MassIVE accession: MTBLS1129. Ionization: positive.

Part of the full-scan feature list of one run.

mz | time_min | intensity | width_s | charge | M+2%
272.933 | 1.65 | 4.6e3 | 5 | - | -
255.010 | 1.66 | 3.7e3 | 3 | - | -
231.907 | 1.67 | 5.5e3 | 8 | - | -
218.977 | 1.68 | 4.4e3 | 7 | - | -
130.016 | 1.68 | 3.9e3 | 9 | - | -
239.966 | 1.69 | 3.5e3 | 7 | 1 | -
79.019 | 1.70 | 8.7e3 | 52 | - | -
195.963 | 1.71 | 5.2e3 | 36 | - | -
255.006 | 1.71 | 3.8e3 | 3 | - | -
128.019 | 1.71 | 2.2e4 | 77 | - | -
203.034 | 1.72 | 1.0e4 | 51 | - | -
220.023 | 1.72 | 7.7e3 | 21 | - | -
257.979 | 1.72 | 7.3e3 | 5 | - | -
162.007 | 1.72 | 4.9e3 | 53 | - | -
241.979 | 1.72 | 3.6e3 | 8 | - | -
160.987 | 1.73 | 1.6e4 | 54 | - | -
355.179 | 1.73 | 7.4e3 | 4 | - | -
274.965 | 1.73 | 3.5e3 | 9 | - | -
290.945 | 1.74 | 9.0e3 | 53 | - | -
118.123 | 1.75 | 9.9e3 | 48 | - | -
187.056 | 1.75 | 6.1e3 | 52 | - | -
145.005 | 1.75 | 3.8e3 | 8 | - | -
273.955 | 1.75 | 1.4e4 | 61 | - | -
237.002 | 1.77 | 4.2e3 | 7 | - | -
262.163 | 1.77 | 3.6e3 | 5 | - | -
134.117 | 1.77 | 1.3e4 | 6 | - | -
293.073 | 1.77 | 4.3e3 | 4 | - | -
255.945 | 1.79 | 8.4e3 | 8 | - | -
137.106 | 1.79 | 9.9e3 | 2 | 1 | -
218.977 | 1.80 | 4.6e3 | 3 | - | -
218.974 | 1.81 | 4.7e3 | 12 | - | -
272.933 | 1.83 | 5.1e3 | 14 | - | -
192.065 | 1.83 | 9.9e3 | 3 | - | -
209.090 | 1.83 | 6.6e3 | 2 | - | -
146.059 | 1.83 | 6.0e3 | 3 | - | -
246.206 | 1.83 | 4.2e3 | 3 | - | -
150.079 | 1.84 | 5.2e3 | 4 | - | -
361.076 | 1.84 | 4.6e3 | 3 | 1 | 54
239.966 | 1.84 | 4.0e3 | 5 | - | -
361.071 | 1.85 | 4.7e3 | 3 | 1 | 53
170.063 | 1.85 | 4.4e3 | 4 | - | -
124.076 | 1.85 | 3.0e4 | 3 | - | -
142.043 | 1.85 | 2.5e4 | 2 | - | -
299.466 | 1.85 | 2.1e4 | 3 | - | -
300.331 | 1.85 | 8.7e3 | 3 | - | -
94.041 | 1.85 | 6.6e3 | 3 | - | -
125.005 | 1.85 | 6.3e3 | 3 | - | -
138.091 | 1.85 | 5.9e3 | 4 | - | -
225.100 | 1.85 | 4.7e3 | 3 | - | -
193.055 | 1.85 | 4.2e3 | 2 | - | -
302.152 | 1.85 | 4.1e3 | 2 | - | -
181.081 | 1.85 | 3.9e3 | 3 | - | -
603.259 | 1.85 | 3.8e3 | 2 | - | -
281.144 | 1.86 | 2.0e4 | 4 | - | -
154.043 | 1.86 | 8.9e3 | 4 | - | -
167.013 | 1.86 | 8.7e3 | 52 | - | -
334.523 | 1.87 | 6.6e3 | 2 | - | -
668.028 | 1.87 | 4.6e3 | 2 | - | -
330.058 | 1.87 | 3.6e3 | 3 | - | -
346.034 | 1.87 | 2.1e4 | 2 | 2 | -
112.051 | 1.87 | 1.5e4 | 3 | - | -
542.067 | 1.87 | 1.4e4 | 2 | 1 | -
355.038 | 1.87 | 1.4e4 | 2 | - | -
327.060 | 1.87 | 1.3e4 | 2 | 2 | -
630.081 | 1.87 | 1.2e4 | 2 | 1 | -
653.109 | 1.87 | 8.8e3 | 2 | - | -
388.009 | 1.87 | 5.3e3 | 2 | 2 | -
338.049 | 1.87 | 5.3e3 | 2 | 2 | -
263.354 | 1.87 | 4.2e3 | 2 | - | -
136.062 | 1.88 | 1.0e4 | 8 | - | -
152.057 | 1.88 | 2.6e4 | 2 | - | -
354.031 | 1.88 | 1.4e4 | 2 | 2 | -
669.103 | 1.88 | 1.0e4 | 2 | 1 | -
236.995 | 1.88 | 7.4e3 | 2 | - | -
335.055 | 1.88 | 5.1e3 | 2 | - | -
556.002 | 1.88 | 4.7e3 | 2 | - | -
518.054 | 1.88 | 4.1e3 | 2 | 1 | -
307.063 | 1.89 | 2.5e4 | 2 | - | -
479.580 | 1.89 | 1.1e4 | 2 | 2 | -
498.554 | 1.89 | 6.2e3 | 1 | 2 | -
247.167 | 1.89 | 4.3e3 | 2 | - | -
285.083 | 1.89 | 3.8e3 | 2 | - | -
346.529 | 1.90 | 4.2e3 | 3 | - | -
369.112 | 1.90 | 1.6e4 | 2 | - | -
654.095 | 1.90 | 1.2e4 | 2 | 1 | 7
234.062 | 1.90 | 6.7e3 | 2 | - | -
272.021 | 1.90 | 3.6e3 | 3 | - | -
692.040 | 1.90 | 3.6e3 | 2 | - | -
120.336 | 1.91 | 3.0e4 | 2 | - | -
149.060 | 1.91 | 2.7e4 | 3 | 1 | -
102.046 | 1.91 | 1.6e4 | 2 | - | -
91.054 | 1.91 | 1.5e4 | 2 | 1 | -
310.175 | 1.91 | 1.4e4 | 6 | 1 | -
267.029 | 1.91 | 1.3e4 | 3 | - | -
119.073 | 1.91 | 1.2e4 | 2 | - | -
247.128 | 1.91 | 1.0e4 | 2 | - | -
93.070 | 1.91 | 9.8e3 | 3 | 1 | -
333.990 | 1.91 | 9.0e3 | 3 | - | -
77.038 | 1.91 | 8.7e3 | 2 | - | -
188.069 | 1.91 | 8.6e3 | 3 | - | -
302.001 | 1.91 | 8.2e3 | 3 | - | -
204.033 | 1.91 | 8.1e3 | 2 | - | -
234.059 | 1.91 | 6.5e3 | 2 | - | -
251.045 | 1.91 | 5.0e3 | 2 | - | -
117.056 | 1.91 | 4.4e3 | 3 | - | -
245.061 | 1.91 | 4.3e3 | 4 | - | -
453.064 | 1.91 | 4.3e3 | 2 | - | -
572.138 | 1.91 | 3.8e3 | 1 | - | -
391.091 | 1.91 | 3.6e3 | 2 | - | -
279.092 | 1.91 | 7.9e3 | 46 | - | -
210.051 | 1.91 | 4.3e3 | 2 | - | -
320.510 | 1.91 | 3.5e3 | 2 | - | -
550.117 | 1.92 | 6.5e3 | 2 | - | -
491.587 | 1.92 | 5.5e3 | 2 | 2 | -
439.597 | 1.92 | 5.3e3 | 2 | - | -
294.538 | 1.92 | 3.8e3 | 3 | - | -
344.163 | 1.92 | 5.2e3 | 2 | - | -
306.050 | 1.93 | 1.3e4 | 2 | - | -
462.101 | 1.93 | 1.0e4 | 3 | - | -
256.148 | 1.93 | 9.5e3 | 4 | - | -
573.142 | 1.93 | 9.2e3 | 2 | 1 | -
173.165 | 1.93 | 5.8e3 | 2 | - | -
314.047 | 1.93 | 5.8e3 | 2 | - | -
476.039 | 1.93 | 3.8e3 | 2 | - | -
315.054 | 1.93 | 3.6e3 | 1 | - | -
367.147 | 1.93 | 1.4e4 | 3 | - | -
336.070 | 1.93 | 1.0e4 | 2 | - | -
236.073 | 1.94 | 1.0e4 | 4 | - | -
257.979 | 1.94 | 5.2e3 | 4 | - | -
281.144 | 1.94 | 1.5e4 | 2 | - | -
367.152 | 1.94 | 1.3e4 | 3 | - | -
478.572 | 1.95 | 4.1e3 | 2 | - | -
262.083 | 1.96 | 4.2e3 | 1 | - | -
297.137 | 1.96 | 1.5e4 | 2 | - | -
240.102 | 1.96 | 8.6e3 | 2 | - | -
263.596 | 1.97 | 1.5e4 | 2 | - | -
250.093 | 1.97 | 8.1e3 | 2 | - | -
574.128 | 1.97 | 1.8e4 | 2 | 1 | -
306.543 | 1.97 | 9.7e3 | 2 | - | -
342.163 | 1.97 | 5.3e3 | 2 | 1 | -
315.546 | 1.97 | 3.7e3 | 2 | - | -
101.071 | 1.98 | 2.9e4 | 2 | - | -
121.054 | 1.98 | 1.7e4 | 2 | - | -
94.041 | 1.98 | 4.1e3 | 2 | - | -
590.120 | 1.98 | 7.3e3 | 2 | - | -
256.174 | 1.98 | 5.9e3 | 2 | - | -
239.966 | 2.00 | 4.5e3 | 4 | - | -
364.876 | 2.01 | 1.8e4 | 2 | 3 | -
118.122 | 2.01 | 6.7e3 | 22 | - | -
154.990 | 2.01 | 6.2e3 | 158 | - | -
159.968 | 2.01 | 6.0e3 | 35 | - | -
257.979 | 2.01 | 6.4e3 | 6 | - | -
88.953 | 2.02 | 2.4e4 | 1 | - | -
198.940 | 2.02 | 1.7e4 | 2 | - | -
318.879 | 2.02 | 1.1e4 | 2 | - | -
188.919 | 2.02 | 1.1e4 | 1 | - | -
77.039 | 2.02 | 9.9e3 | 1 | - | -
88.022 | 2.02 | 9.9e3 | 1 | - | -
220.875 | 2.02 | 8.7e3 | 2 | - | -
350.836 | 2.02 | 7.8e3 | 2 | - | -
280.096 | 2.02 | 7.5e3 | 2 | - | -
101.950 | 2.02 | 5.6e3 | 35 | - | -
488.892 | 2.02 | 4.9e3 | 1 | - | -
259.986 | 2.02 | 4.8e3 | 1 | - | -
272.936 | 2.02 | 6.5e3 | 8 | - | -
315.678 | 2.03 | 1.2e4 | 2 | 2 | -
126.990 | 2.03 | 5.1e3 | 69 | - | -
383.120 | 2.03 | 4.6e3 | 2 | - | -
182.985 | 2.03 | 3.9e3 | 38 | - | -
427.226 | 2.04 | 5.3e3 | 1 | 2 | -
430.228 | 2.04 | 4.2e3 | 2 | - | -
236.073 | 2.04 | 8.7e3 | 12 | - | -
279.092 | 2.04 | 7.1e3 | 8 | - | -
315.129 | 2.04 | 4.1e3 | 2 | - | -
231.907 | 2.05 | 5.3e3 | 5 | - | -
202.013 | 2.05 | 5.1e3 | 12 | - | -
472.239 | 2.05 | 1.0e4 | 2 | - | -
247.128 | 2.05 | 5.6e3 | 2 | - | -
255.945 | 2.06 | 1.2e4 | 2 | - | -
257.975 | 2.06 | 6.2e3 | 3 | - | -
311.122 | 2.06 | 8.8e3 | 2 | - | -
360.200 | 2.08 | 5.6e3 | 3 | 3 | -
360.208 | 2.09 | 4.2e3 | 3 | - | -
172.071 | 2.10 | 1.3e4 | 2 | 1 | -
162.007 | 2.10 | 3.5e3 | 25 | - | -
218.977 | 2.10 | 5.2e3 | 19 | - | -
261.064 | 2.10 | 4.2e3 | 2 | - | -
185.023 | 2.11 | 8.5e3 | 19 | - | -
138.542 | 2.11 | 7.4e3 | 2 | - | -
416.215 | 2.11 | 5.5e3 | 2 | 2 | -
299.092 | 2.11 | 5.5e3 | 2 | - | -
276.075 | 2.11 | 4.8e3 | 1 | - | -
181.070 | 2.11 | 4.2e3 | 2 | - | -
258.064 | 2.11 | 1.9e4 | 2 | - | -
195.123 | 2.11 | 1.7e4 | 2 | - | -
217.369 | 2.11 | 1.1e4 | 2 | - | -
117.039 | 2.11 | 6.5e3 | 2 | - | -
150.050 | 2.11 | 6.4e3 | 2 | - | -
129.537 | 2.11 | 5.8e3 | 2 | - | -
201.131 | 2.11 | 3.7e3 | 2 | - | -
317.102 | 2.11 | 3.5e3 | 2 | - | -
358.204 | 2.13 | 5.8e3 | 1 | - | -
384.115 | 2.14 | 1.8e4 | 2 | - | -
252.071 | 2.14 | 3.5e3 | 2 | - | -
272.933 | 2.15 | 7.0e3 | 12 | - | -
129.979 | 2.15 | 4.2e3 | 32 | - | -
247.128 | 2.15 | 2.0e4 | 2 | 1 | -
201.124 | 2.15 | 3.9e3 | 2 | - | -
257.975 | 2.16 | 5.8e3 | 4 | - | -
255.942 | 2.17 | 1.2e4 | 6 | - | -
364.214 | 2.17 | 5.8e3 | 3 | - | -
218.974 | 2.17 | 5.3e3 | 7 | - | -
236.999 | 2.17 | 4.9e3 | 13 | - | -
232.154 | 2.17 | 2.8e4 | 2 | - | -
308.196 | 2.17 | 4.7e3 | 2 | - | -
301.134 | 2.18 | 8.4e3 | 2 | - | -
406.233 | 2.18 | 5.5e3 | 2 | 3 | -
101.072 | 2.19 | 2.2e4 | 2 | - | -
202.013 | 2.19 | 5.2e3 | 86 | - | -
288.154 | 2.19 | 4.7e3 | 2 | - | -
228.087 | 2.19 | 4.1e3 | 2 | - | -
207.111 | 2.20 | 1.8e4 | 2 | 1 | -
126.102 | 2.20 | 3.6e3 | 37 | - | -
255.945 | 2.20 | 1.2e4 | 4 | - | -
201.044 | 2.20 | 4.2e3 | 2 | - | -
147.036 | 2.20 | 3.7e3 | 12 | - | -
232.154 | 2.22 | 2.2e4 | 3 | - | -
334.159 | 2.22 | 2.0e4 | 2 | 1 | -
270.090 | 2.22 | 1.6e4 | 2 | - | -
315.470 | 2.22 | 1.4e4 | 1 | - | -
224.097 | 2.22 | 7.4e3 | 2 | - | -
446.261 | 2.22 | 6.8e3 | 2 | - | -
176.049 | 2.22 | 6.8e3 | 2 | - | -
593.324 | 2.22 | 5.7e3 | 3 | 1 | -
337.129 | 2.22 | 1.8e4 | 3 | 1 | -
197.067 | 2.22 | 5.0e3 | 2 | - | -
517.258 | 2.23 | 7.3e3 | 3 | 1 | -
272.142 | 2.23 | 1.3e4 | 2 | - | -
472.757 | 2.23 | 1.0e4 | 2 | 2 | -
517.265 | 2.23 | 7.3e3 | 2 | 1 | -
384.183 | 2.23 | 6.3e3 | 2 | 2 | -
256.459 | 2.23 | 3.8e3 | 2 | - | -
236.070 | 2.24 | 6.0e3 | 3 | - | -
372.157 | 2.24 | 3.7e3 | 2 | - | -
89.507 | 2.24 | 3.6e3 | 113 | - | -
606.315 | 2.25 | 3.7e3 | 2 | 2 | -
226.040 | 2.26 | 2.5e4 | 2 | 1 | -
244.050 | 2.26 | 1.4e4 | 2 | - | -
210.061 | 2.26 | 1.1e4 | 2 | - | -
331.068 | 2.26 | 1.0e4 | 2 | - | -
203.026 | 2.26 | 8.8e3 | 2 | - | -
242.008 | 2.26 | 5.8e3 | 2 | - | -
208.026 | 2.26 | 5.5e3 | 2 | - | -
169.045 | 2.26 | 5.4e3 | 84 | - | -
113.523 | 2.26 | 5.1e3 | 2 | - | -
309.991 | 2.26 | 4.7e3 | 2 | - | -
314.969 | 2.26 | 4.5e3 | 2 | - | -
122.529 | 2.26 | 3.9e3 | 2 | - | -
403.877 | 2.26 | 1.1e4 | 2 | 3 | -
480.261 | 2.26 | 1.1e4 | 2 | 2 | -
536.801 | 2.26 | 7.8e3 | 2 | 2 | -
586.335 | 2.27 | 1.8e4 | 2 | 2 | -
270.191 | 2.27 | 1.0e4 | 3 | - | -
241.064 | 2.27 | 1.4e4 | 2 | - | -
304.177 | 2.27 | 5.2e3 | 2 | - | -
476.757 | 2.28 | 4.2e3 | 2 | 2 | -
181.072 | 2.28 | 2.0e4 | 2 | - | -
290.171 | 2.28 | 5.1e3 | 2 | - | -
555.792 | 2.28 | 4.6e3 | 2 | 2 | -
218.974 | 2.28 | 4.6e3 | 4 | - | -
279.092 | 2.29 | 7.9e3 | 17 | 1 | -
340.685 | 2.29 | 5.9e3 | 3 | 2 | -
239.149 | 2.30 | 1.5e4 | 2 | - | -
262.133 | 2.30 | 1.4e4 | 2 | - | -
200.048 | 2.30 | 6.7e3 | 2 | - | -
257.975 | 2.30 | 6.0e3 | 6 | - | -
277.103 | 2.30 | 5.2e3 | 2 | - | -
281.144 | 2.30 | 4.1e3 | 2 | - | -
328.059 | 2.30 | 4.1e3 | 2 | - | -
188.031 | 2.30 | 3.8e3 | 1 | - | -
461.012 | 2.30 | 3.5e3 | 2 | - | -
298.096 | 2.30 | 2.6e4 | 3 | 1 | 6
327.130 | 2.30 | 1.1e4 | 2 | - | -
136.062 | 2.30 | 8.2e3 | 5 | - | -
282.071 | 2.30 | 7.0e3 | 2 | - | -
164.533 | 2.30 | 7.0e3 | 2 | - | -
140.533 | 2.30 | 6.6e3 | 2 | - | -
120.045 | 2.30 | 5.6e3 | 2 | - | -
392.705 | 2.30 | 4.7e3 | 2 | - | -
544.059 | 2.30 | 4.1e3 | 2 | 2 | -
272.936 | 2.31 | 6.9e3 | 10 | - | -
347.693 | 2.31 | 6.5e3 | 2 | - | -
239.966 | 2.31 | 6.3e3 | 20 | - | -
592.510 | 2.31 | 5.7e3 | 3 | - | -
592.709 | 2.31 | 4.6e3 | 2 | - | -
286.120 | 2.31 | 2.2e4 | 2 | - | -
231.907 | 2.31 | 5.3e3 | 6 | - | -
230.141 | 2.31 | 5.2e3 | 5 | - | -
592.718 | 2.31 | 3.7e3 | 3 | - | -
152.578 | 2.32 | 1.2e4 | 2 | 2 | -
569.316 | 2.32 | 1.1e4 | 2 | - | -
569.066 | 2.32 | 9.6e3 | 2 | 2 | -
474.153 | 2.32 | 8.0e3 | 2 | - | -
551.557 | 2.32 | 4.8e3 | 2 | - | -
428.223 | 2.32 | 3.7e3 | 2 | 3 | -
758.427 | 2.32 | 3.5e3 | 3 | - | -
164.118 | 2.32 | 5.0e3 | 1 | - | -
346.221 | 2.33 | 1.5e4 | 2 | 1 | -
229.155 | 2.33 | 1.4e4 | 4 | - | -
348.175 | 2.33 | 6.8e3 | 2 | - | -
387.167 | 2.33 | 6.1e3 | 3 | 1 | -
289.049 | 2.33 | 1.3e4 | 2 | - | -
551.304 | 2.33 | 6.4e3 | 3 | 2 | -
284.071 | 2.33 | 4.0e3 | 2 | - | -
276.181 | 2.33 | 3.6e3 | 2 | - | -
302.196 | 2.33 | 3.6e3 | 4 | - | -
615.127 | 2.33 | 3.4e3 | 3 | - | -
170.060 | 2.34 | 2.7e4 | 2 | - | -
159.091 | 2.34 | 1.9e4 | 2 | - | -
117.056 | 2.34 | 1.6e4 | 2 | - | -
132.081 | 2.34 | 1.6e4 | 2 | 1 | -
115.054 | 2.34 | 1.5e4 | 2 | - | -
188.318 | 2.34 | 1.4e4 | 1 | - | -
657.374 | 2.34 | 9.7e3 | 2 | 1 | -
142.065 | 2.34 | 9.4e3 | 2 | - | -
130.065 | 2.34 | 9.2e3 | 2 | - | -
306.039 | 2.34 | 6.8e3 | 2 | - | -
145.084 | 2.34 | 6.2e3 | 1 | - | -
178.133 | 2.34 | 4.9e3 | 2 | - | -
373.002 | 2.34 | 4.7e3 | 3 | - | -
160.075 | 2.34 | 4.2e3 | 2 | - | -
451.571 | 2.34 | 4.0e3 | 2 | 3 | -
586.295 | 2.34 | 3.6e3 | 4 | - | -
621.857 | 2.35 | 6.9e3 | 2 | 1 | -
515.777 | 2.35 | 4.2e3 | 2 | 2 | -
427.556 | 2.35 | 3.9e3 | 2 | 3 | -
708.360 | 2.36 | 6.7e3 | 2 | - | -
566.889 | 2.36 | 5.7e3 | 3 | - | -
325.519 | 2.36 | 5.7e3 | 2 | - | -
472.757 | 2.36 | 5.6e3 | 2 | - | -
708.107 | 2.36 | 4.7e3 | 2 | 2 | -
567.090 | 2.36 | 4.0e3 | 3 | - | -
566.895 | 2.37 | 5.8e3 | 3 | - | -
566.689 | 2.37 | 3.9e3 | 2 | - | -
487.775 | 2.37 | 3.5e3 | 2 | 2 | -
299.118 | 2.37 | 4.0e3 | 3 | - | -
297.170 | 2.38 | 1.2e4 | 1 | 1 | -
441.332 | 2.38 | 1.2e4 | 2 | - | -
577.261 | 2.38 | 8.6e3 | 2 | - | -
70.013 | 2.38 | 5.7e3 | 85 | - | -
221.169 | 2.38 | 1.1e4 | 2 | - | -
272.933 | 2.38 | 8.0e3 | 7 | - | -
257.975 | 2.38 | 5.9e3 | 7 | - | -
228.591 | 2.38 | 4.5e3 | 2 | - | -
114.090 | 2.38 | 3.6e3 | 3 | - | -
418.229 | 2.39 | 5.0e3 | 2 | - | -
682.039 | 2.39 | 4.3e3 | 2 | 3 | -
532.784 | 2.40 | 3.6e3 | 3 | - | -
561.541 | 2.40 | 3.6e3 | 2 | - | -
692.377 | 2.40 | 1.1e4 | 2 | 3 | -
561.288 | 2.40 | 3.7e3 | 3 | 2 | -
618.814 | 2.41 | 8.0e3 | 2 | 2 | -
618.559 | 2.41 | 6.4e3 | 3 | 2 | -
372.106 | 2.41 | 5.5e3 | 2 | - | -
129.978 | 2.41 | 4.3e3 | 91 | - | -
276.181 | 2.41 | 3.9e3 | 2 | - | -
480.573 | 2.41 | 4.2e3 | 2 | 3 | -
261.143 | 2.42 | 2.7e4 | 2 | - | -
231.907 | 2.42 | 5.4e3 | 4 | - | -
360.682 | 2.42 | 5.2e3 | 3 | 2 | -
437.569 | 2.42 | 3.7e3 | 2 | 3 | -
676.086 | 2.42 | 8.8e3 | 2 | 2 | -
279.096 | 2.42 | 6.9e3 | 2 | 1 | -
676.832 | 2.42 | 5.1e3 | 3 | - | -
685.821 | 2.42 | 4.0e3 | 3 | 2 | -
548.863 | 2.42 | 3.8e3 | 2 | - | -
548.660 | 2.42 | 3.5e3 | 2 | - | -
676.335 | 2.43 | 1.3e4 | 2 | - | -
207.148 | 2.43 | 9.8e3 | 2 | 1 | -
286.085 | 2.43 | 8.1e3 | 2 | - | -
676.840 | 2.43 | 5.2e3 | 3 | - | -
190.123 | 2.43 | 4.5e3 | 2 | - | -
498.221 | 2.43 | 1.1e4 | 2 | 1 | -
300.198 | 2.43 | 4.1e3 | 2 | - | -
283.175 | 2.44 | 2.4e4 | 2 | - | -
155.155 | 2.45 | 2.2e4 | 2 | 1 | -
220.132 | 2.45 | 1.9e4 | 2 | 1 | -
496.277 | 2.45 | 4.2e3 | 2 | 3 | -
372.459 | 2.45 | 4.2e3 | 2 | - | -
403.887 | 2.45 | 8.7e3 | 2 | 3 | -
218.974 | 2.45 | 4.8e3 | 8 | - | -
605.328 | 2.45 | 4.6e3 | 2 | 2 | -
316.208 | 2.45 | 3.7e3 | 2 | 1 | -
301.120 | 2.46 | 1.0e4 | 3 | 1 | -
176.555 | 2.47 | 4.8e3 | 196 | - | -
255.010 | 2.47 | 3.8e3 | 36 | - | -
139.018 | 2.48 | 9.7e3 | 115 | - | -
257.979 | 2.48 | 5.8e3 | 11 | - | -
506.520 | 2.48 | 5.4e3 | 2 | - | -
506.268 | 2.48 | 3.8e3 | 2 | - | -
